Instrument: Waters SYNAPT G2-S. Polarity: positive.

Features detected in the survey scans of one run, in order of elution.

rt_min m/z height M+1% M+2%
2.47 118.020 2.2e2 - -
2.47 98.979 1.8e2 - -
2.47 195.114 8.5e1 - -
2.48 100.950 4.6e2 - -
2.48 284.296 3.0e2 - -
2.48 127.950 1.8e2 - -
2.48 156.957 1.7e2 - -
2.48 174.124 1.6e2 - -
2.49 109.963 1.9e2 - -
2.49 133.923 1.8e2 - -
2.50 177.124 2.7e2 - -
2.50 145.031 2.3e2 - -
2.50 144.076 2.1e2 - -
2.50 140.957 1.8e2 - -
2.50 138.958 8.1e1 - -
2.50 98.955 8.3e2 - -
2.50 312.330 1.5e2 - -
2.50 143.953 1.4e2 - -
2.50 177.945 1.2e2 - -
2.51 162.933 3.6e2 - -
2.51 116.970 3.0e2 - -
2.51 197.126 2.8e2 - -
2.51 184.992 2.7e2 - -
2.51 180.945 1.6e2 - -
2.51 179.103 1.5e2 - -
2.51 192.142 1.4e2 - -
2.53 125.980 3.4e2 - -
2.53 78.978 2.4e2 - -
2.56 161.008 5.2e2 - -
2.56 190.942 1.0e2 - -
2.57 191.139 5.2e2 - -
2.57 105.027 2.5e2 - -
2.57 176.981 2.0e2 - -
2.57 98.978 1.6e2 - -
2.57 177.952 1.2e2 - -
2.57 131.075 1.0e2 - -
2.58 166.954 2.8e2 - -
2.58 179.060 2.0e2 - -
2.58 172.129 1.4e2 - -
2.59 140.962 2.7e2 - -
